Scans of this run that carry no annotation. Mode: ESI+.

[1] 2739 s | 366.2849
**Very strong (70-100%)** 88.0870
**Strong (30-70%)** 349.3600, 101.0920
**Medium (10-30%)** 306.1310, 280.1360, 202.0710, 157.0770, 124.9981, 120.8540, 115.1291, 83.1131, 71.0591, 69.0630, 58.8980

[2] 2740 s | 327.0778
**Very strong (70-100%)** 238.9810, 221.0940
**Strong (30-70%)** 225.0850
**Medium (10-30%)** 234.0971, 98.9750
**Weak (0-10%)** 175.0770, 161.1320, 154.1360, 122.9520, 90.9510, 85.0220, 73.9861, 72.9150, 56.8890

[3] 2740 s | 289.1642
**Very strong (70-100%)** 99.0541
**Strong (30-70%)** 271.2050
**Medium (10-30%)** 229.0300, 216.9190, 161.0570, 135.0420, 133.0011, 123.1040, 121.0580, 108.9390, 97.0530, 89.0711, 88.0720, 54.9951

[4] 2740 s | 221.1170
**Very strong (70-100%)** 91.1070, 73.0151
**Strong (30-70%)** 92.0160, 74.0301
**Medium (10-30%)** 179.9970, 165.9550
**Weak (0-10%)** 176.0681, 162.0981, 138.0530, 96.0860, 95.0000, 88.0580, 87.0240, 56.9510

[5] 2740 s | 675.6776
**Very strong (70-100%)** 552.0211, 369.4050
**Strong (30-70%)** 509.9141, 467.9290, 383.7880
**Medium (10-30%)** 525.0810, 524.6770, 482.8850, 440.6860, 425.9760, 399.7890, 398.8940, 355.8281, 184.0621

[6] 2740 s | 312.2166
**Very strong (70-100%)** 249.1021, 240.0240, 56.9591
**Strong (30-70%)** 267.3350, 238.9860, 222.0890, 221.0670
**Medium (10-30%)** 277.2550, 231.2360, 225.7700, 225.0520, 165.0520, 148.9480, 123.1140

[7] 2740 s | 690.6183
**Very strong (70-100%)** 369.3751
**Medium (10-30%)** 184.2200, 147.0810
**Weak (0-10%)** 548.7670, 422.7030, 243.1820, 214.9601, 175.2250, 161.1240, 135.0531, 125.0260, 122.9840, 109.1110, 94.9601

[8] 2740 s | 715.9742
**Very strong (70-100%)** 510.9360, 468.9240, 426.8590, 384.7831
**Strong (30-70%)** 606.0080, 578.9540, 542.8890, 514.8391, 483.8120, 441.8120
**Medium (10-30%)** 591.9450, 400.7590, 399.6980, 356.6890

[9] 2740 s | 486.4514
**Very strong (70-100%)** 59.9340
**Medium (10-30%)** 358.3550, 88.0980, 58.9560
**Weak (0-10%)** 468.2500, 402.9280, 400.8541, 399.2180, 358.7800, 356.2780, 331.4011, 325.6841, 324.3390, 185.1170

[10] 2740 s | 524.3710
**Very strong (70-100%)** 184.0340
**Strong (30-70%)** 104.0601
**Medium (10-30%)** 506.3061
**Weak (0-10%)** 465.2580, 464.2100, 446.9101, 429.0670, 358.8460, 257.9361, 102.1281, 96.9810, 95.0320, 86.1181, 70.9770

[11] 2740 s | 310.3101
**Very strong (70-100%)** 101.0780
**Strong (30-70%)** 58.9420, 56.9821
**Medium (10-30%)** 292.3271, 134.9820, 123.0411, 114.1261, 111.0700, 97.0651, 95.0900, 83.0301, 71.0411, 69.0280, 59.9040

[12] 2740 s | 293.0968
**Very strong (70-100%)** 123.0120, 101.0650
**Medium (10-30%)** 257.1471, 197.1221, 149.0240, 56.9460
**Weak (0-10%)** 275.1280, 237.2760, 191.0950, 158.9930, 119.1090, 97.1100, 69.0050, 58.9701

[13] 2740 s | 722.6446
**Very strong (70-100%)** 74.0680
**Medium (10-30%)** 598.7270
**Weak (0-10%)** 686.3370, 576.2700, 551.6631, 511.9631, 495.1030, 413.2060, 183.9290, 149.1310, 121.1221, 111.1360, 101.9680, 88.9240

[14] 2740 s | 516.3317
**Very strong (70-100%)** 102.1161
**Strong (30-70%)** 225.0210
**Medium (10-30%)** 356.2680, 355.0930, 285.1360, 239.0770, 227.1050, 221.2640, 220.9330, 119.0951, 103.1381
**Weak (0-10%)** 238.7321, 193.1851, 90.9421

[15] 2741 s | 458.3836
**Very strong (70-100%)** 308.3320, 88.0620
**Strong (30-70%)** 102.1100
**Medium (10-30%)** 398.4040, 315.2021, 202.9860, 198.9830, 125.0990
**Weak (0-10%)** 387.1470, 364.9771, 356.8270, 274.3210, 185.1840, 108.9690

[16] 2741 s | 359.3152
**Very strong (70-100%)** 99.0650
**Strong (30-70%)** 100.0400
**Medium (10-30%)** 270.1520
**Weak (0-10%)** 341.1990, 269.0821, 226.1181, 225.1090, 207.0851, 177.1220, 91.0260, 83.0730, 73.0230, 71.0240, 57.0321

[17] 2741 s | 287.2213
**Very strong (70-100%)** 99.1000
**Medium (10-30%)** 269.0780, 163.0910, 147.1311, 117.0640, 111.0200, 109.0411, 95.0021, 81.0450, 73.0740, 71.0731, 68.9761, 56.9910, 54.9620

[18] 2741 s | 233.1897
**Very strong (70-100%)** 56.9451
**Strong (30-70%)** 173.0930, 159.0400, 95.0571, 58.9841
**Medium (10-30%)** 215.1380, 191.1191, 176.9171, 148.9851, 131.1340, 120.9940, 106.9620, 104.9330, 69.0090

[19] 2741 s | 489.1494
**Very strong (70-100%)** 419.0050, 401.0621, 123.1210, 105.0120
**Strong (30-70%)** 411.1890, 404.7451, 377.2970, 205.1761, 177.0421, 167.0150, 119.1421, 74.1020, 73.0360
**Medium (10-30%)** 284.7900

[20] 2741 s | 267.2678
**Very strong (70-100%)** 56.9661
**Medium (10-30%)** 249.0831, 165.1470, 151.0980, 148.9931, 146.9911, 133.1180, 123.1161, 109.0710, 98.9700, 97.1080, 95.0670, 83.0191, 69.0301

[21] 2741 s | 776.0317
**Very strong (70-100%)** 510.9550
**Strong (30-70%)** 716.0630, 605.9531, 578.9451, 542.8511, 514.8710, 483.8841, 468.9320, 441.7810, 426.8110, 384.7540
**Medium (10-30%)** 591.9410, 526.9910, 356.6841

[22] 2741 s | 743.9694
**Very strong (70-100%)** 620.8701, 538.9340, 511.8651
**Strong (30-70%)** 525.9031, 496.8441, 469.6870, 454.7650, 412.7690
**Medium (10-30%)** 578.9280, 539.3870, 427.7180, 400.7420, 399.6810, 384.7330

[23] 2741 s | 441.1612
**Very strong (70-100%)** 99.0220
**Strong (30-70%)** 352.1920
**Medium (10-30%)** 356.6900
**Weak (0-10%)** 398.7120, 384.9680, 381.3590, 357.1610, 341.2830, 159.0090, 135.1550, 121.0030, 110.9610, 102.1360, 56.9621

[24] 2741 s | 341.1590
**Very strong (70-100%)** 99.0820
**Strong (30-70%)** 91.0001, 73.0301
**Medium (10-30%)** 325.0500, 54.9140
**Weak (0-10%)** 285.3430, 269.1390, 224.9971, 85.0640, 83.0750, 81.0960, 70.9891, 69.0471, 57.0010

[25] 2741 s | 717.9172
**Very strong (70-100%)** 512.8800, 428.7151
**Strong (30-70%)** 607.8970, 580.9741, 544.8751, 523.7781, 516.8260, 470.8660, 386.8640
**Medium (10-30%)** 565.8701, 495.6820, 485.9081, 469.8521, 384.7520

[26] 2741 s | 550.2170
**Very strong (70-100%)** 384.8280
**Strong (30-70%)** 468.8351, 426.8110, 356.7390
**Medium (10-30%)** 510.9620
**Weak (0-10%)** 441.1030, 372.1541, 301.0070, 241.0360, 240.0271, 239.0410, 225.0281, 223.0250, 220.9440

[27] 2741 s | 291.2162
**Very strong (70-100%)** 121.0390
**Strong (30-70%)** 56.9070
**Medium (10-30%)** 273.1230, 255.0471, 213.0711, 196.9470, 123.0141, 105.0800, 97.0380, 95.0580, 89.1240, 58.9930
**Weak (0-10%)** 230.7991, 109.0141

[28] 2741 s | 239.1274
**Very strong (70-100%)** 221.0580, 91.0630
**Strong (30-70%)** 105.0261, 88.9920, 73.0710, 57.0450
**Medium (10-30%)** 133.1210, 123.1650, 109.0630, 94.9990, 70.9960, 68.9911, 58.9280, 54.9501

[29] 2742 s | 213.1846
**Very strong (70-100%)** 69.0190
**Strong (30-70%)** 98.9981, 56.9410
**Medium (10-30%)** 167.0961, 141.0150, 138.9090, 135.1260, 127.0511, 126.0600, 110.9750, 97.0970, 95.0000, 83.1130, 54.9810

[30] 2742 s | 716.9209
**Very strong (70-100%)** 579.9650, 511.9590, 469.8290, 427.8840
**Strong (30-70%)** 606.9481, 564.9520, 543.8690, 515.9280
**Medium (10-30%)** 592.9010, 522.9691, 468.8110, 441.7621, 400.6760, 399.7171

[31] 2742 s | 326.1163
**Very strong (70-100%)** 241.9780
**Medium (10-30%)** 183.1350, 88.0440, 70.9780, 58.9030
**Weak (0-10%)** 266.1260, 224.1340, 195.8600, 120.8841, 117.0900, 89.1150, 84.0010, 62.0091, 56.9351

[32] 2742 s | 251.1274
**Very strong (70-100%)** 58.9141
**Medium (10-30%)** 232.9800, 148.9630, 98.9850, 94.9961, 56.9901
**Weak (0-10%)** 209.1401, 195.1550, 158.9431, 152.9980, 120.0890, 117.0220, 109.1111, 105.0340

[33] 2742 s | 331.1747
**Very strong (70-100%)** 98.9650
**Medium (10-30%)** 270.8800, 229.0311, 148.9191, 91.0830
**Weak (0-10%)** 271.2621, 195.0200, 117.1150, 97.0580, 95.0630, 91.9431, 81.0680, 72.9861, 56.9690

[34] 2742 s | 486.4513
**Very strong (70-100%)** 346.2480, 59.9960
**Strong (30-70%)** 469.1941, 371.7731, 346.7450, 102.0770
**Medium (10-30%)** 415.2550, 402.4520, 375.4431, 353.6810, 201.9810, 201.1691, 100.9940, 87.9240

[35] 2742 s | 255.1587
**Very strong (70-100%)** 56.9941
**Strong (30-70%)** 97.1240, 83.1110, 71.0040, 68.9990
**Medium (10-30%)** 213.2050, 142.0700, 135.0230, 111.0510, 107.0730, 99.0790, 93.0620, 81.0170, 54.9761

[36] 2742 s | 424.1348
**Very strong (70-100%)** 99.0800
**Strong (30-70%)** 354.0130
**Medium (10-30%)** 239.1770, 133.0460, 89.0040, 56.9150
**Weak (0-10%)** 407.2440, 406.2730, 381.7950, 381.4311, 364.1391, 352.1160, 284.7800, 71.0180

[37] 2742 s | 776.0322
**Very strong (70-100%)** 716.9761, 543.7811, 511.9100, 427.7950
**Strong (30-70%)** 607.0760, 579.9171, 515.7761, 484.8680, 469.7840, 442.9110, 426.8930, 385.8520, 384.6671, 357.7190

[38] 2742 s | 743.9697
**Very strong (70-100%)** 621.9620, 539.8461, 184.0690
**Strong (30-70%)** 512.7900, 512.1570, 497.7581, 470.7140
**Medium (10-30%)** 621.1061, 526.9901, 511.6520, 455.9660, 454.8011, 413.7510, 412.7691

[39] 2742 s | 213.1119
**Very strong (70-100%)** 68.9581, 56.9861
**Strong (30-70%)** 171.0320, 125.9740, 111.0330, 99.0810, 97.1310, 95.0551
**Medium (10-30%)** 195.1280, 127.1131, 108.9200, 107.1390, 93.0611, 71.0040

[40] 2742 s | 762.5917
**Very strong (70-100%)** 184.0520
**Medium (10-30%)** 186.0650, 185.0450
**Weak (0-10%)** 125.0230, 87.0901

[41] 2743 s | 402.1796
**Very strong (70-100%)** 296.0641, 225.9910, 225.0700, 99.0211
**Strong (30-70%)** 300.0800, 239.9691, 239.1260, 222.1301, 221.1021, 171.0950
**Medium (10-30%)** 185.0500, 167.0141, 148.9731, 100.0300

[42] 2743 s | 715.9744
**Very strong (70-100%)** 580.0650, 511.8370, 469.8260, 427.8780, 385.7220
**Strong (30-70%)** 607.0840, 515.8070, 484.8051, 468.8210, 442.7250, 426.7900, 399.6900, 384.8080, 357.8560

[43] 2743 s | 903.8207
**Very strong (70-100%)** 604.5410
**Strong (30-70%)** 603.6000
**Medium (10-30%)** 606.5770, 602.5291
**Weak (0-10%)** 605.6120, 602.8540, 601.5940, 305.8950, 263.1501, 148.8991, 109.0061, 97.1150, 94.9820, 85.1200

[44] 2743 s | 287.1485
**Very strong (70-100%)** 99.0310, 69.0530
**Strong (30-70%)** 269.2271, 161.0150, 110.9891, 95.0510
**Medium (10-30%)** 175.1880, 135.0400, 124.9710, 121.0630, 109.1050, 85.0211, 81.0940, 64.9080

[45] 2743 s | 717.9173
**Very strong (70-100%)** 581.8450, 513.8630, 471.8760
**Strong (30-70%)** 659.0090, 608.9321, 566.8720, 545.8860, 524.8290, 517.8431, 470.9360, 428.8651, 400.7921, 356.7690, 184.0560

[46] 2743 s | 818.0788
**Very strong (70-100%)** 184.1600
**Strong (30-70%)** 818.0730, 757.8750, 552.9180, 526.9260, 525.9901, 469.2731, 184.9641
**Medium (10-30%)** 584.7601, 579.8431, 553.2870, 525.6671, 354.9940, 299.1480

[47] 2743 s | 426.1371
**Very strong (70-100%)** 355.7220
**Strong (30-70%)** 228.9360
**Medium (10-30%)** 383.7380, 349.0730, 271.1180, 101.0031
**Weak (0-10%)** 370.2030, 369.6570, 354.9130, 354.4280, 270.8140, 202.1361, 71.0531, 56.9101

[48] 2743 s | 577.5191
**Very strong (70-100%)** 95.0560
**Strong (30-70%)** 265.2240, 239.1770, 135.0060, 123.0901, 121.1541, 109.0770, 97.0301, 85.0350, 83.0400, 81.0550, 71.0661, 68.9840
**Medium (10-30%)** 67.0490

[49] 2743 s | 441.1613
**Very strong (70-100%)** 88.0381
**Strong (30-70%)** 399.6700, 372.0740, 357.9420, 352.9581, 102.1081, 59.9380, 58.9180
**Medium (10-30%)** 382.2531, 355.8860, 335.2900, 159.0291, 117.0951, 99.9770

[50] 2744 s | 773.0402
**Very strong (70-100%)** 465.8020, 238.9530
**Strong (30-70%)** 713.0961, 576.1090, 508.1130, 507.7930, 369.0861, 299.0910, 296.1030, 239.8730, 224.9950, 221.0801, 184.1011, 148.9950

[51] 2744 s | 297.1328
**Very strong (70-100%)** 226.9751
**Strong (30-70%)** 225.0970
**Medium (10-30%)** 282.9450, 97.1290, 95.1100, 93.0340, 91.0411, 82.9470, 81.0561, 73.0160, 71.0871, 69.0020, 57.0061, 54.9310

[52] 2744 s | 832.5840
**Very strong (70-100%)** 649.5950, 184.0130
**Strong (30-70%)** 773.5861, 355.1210
**Medium (10-30%)** 627.5620, 299.0930, 146.9600, 85.9931
**Weak (0-10%)** 676.7230, 359.0201, 341.2510, 284.9680, 239.1680, 149.0550

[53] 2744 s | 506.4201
**Very strong (70-100%)** 88.1011
**Weak (0-10%)** 488.3000, 478.7471, 446.2120, 384.8650, 351.2010, 195.0320, 167.8771, 149.1090, 135.1541, 123.0801, 95.0091, 83.0400, 74.0411

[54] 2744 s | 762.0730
**Very strong (70-100%)** 102.0490
**Strong (30-70%)** 88.1090
**Medium (10-30%)** 621.0571, 552.9470, 538.8950, 511.7460, 287.1281, 286.2250
**Weak (0-10%)** 620.5570, 578.8851, 545.1670, 496.8670, 183.9540, 84.9440

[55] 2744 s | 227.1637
**Very strong (70-100%)** 54.9781
**Strong (30-70%)** 83.1071
**Medium (10-30%)** 73.0370
**Weak (0-10%)** 209.1860, 185.0341, 121.1110, 109.0550, 107.0610, 100.1270, 95.0310, 81.0380, 71.0040, 69.0321, 56.9900

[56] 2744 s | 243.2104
**Very strong (70-100%)** 113.1150, 102.0980
**Strong (30-70%)** 200.9811, 183.1291, 159.0430, 146.9900, 143.0540, 135.0391, 133.1051, 109.0160, 95.0860, 84.8720, 81.0680, 56.9321

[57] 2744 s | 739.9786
**Very strong (70-100%)** 535.9360, 184.0950
**Strong (30-70%)** 617.8301, 508.8680, 494.0331, 409.6890
**Medium (10-30%)** 699.1351, 618.3400, 523.5171, 493.5890, 467.1790, 451.7231, 451.0370, 185.1940

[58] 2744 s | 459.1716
**Very strong (70-100%)** 383.3750, 299.8690, 298.9901, 239.9691, 238.9481, 226.0160, 225.0291, 222.0490, 166.9780, 159.0070, 149.0350
**Strong (30-70%)** 150.0320, 74.0850, 72.9991

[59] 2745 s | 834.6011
**Very strong (70-100%)** 184.0130
**Medium (10-30%)** 651.5350
**Weak (0-10%)** 775.5220, 629.6410, 592.5560, 570.5580, 563.2150, 552.9470, 383.8721, 355.2280, 221.9601, 184.9661, 146.9331, 90.9990

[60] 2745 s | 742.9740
**Very strong (70-100%)** 619.9450, 538.0140
**Strong (30-70%)** 510.8370, 495.8720, 453.7560, 411.7740
**Medium (10-30%)** 577.8860, 524.8810, 482.8130, 468.7851, 427.7480, 426.8790, 383.6620
**Weak (0-10%)** 467.8271

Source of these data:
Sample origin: Homo sapiens
MS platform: Orbitrap Eclipse
This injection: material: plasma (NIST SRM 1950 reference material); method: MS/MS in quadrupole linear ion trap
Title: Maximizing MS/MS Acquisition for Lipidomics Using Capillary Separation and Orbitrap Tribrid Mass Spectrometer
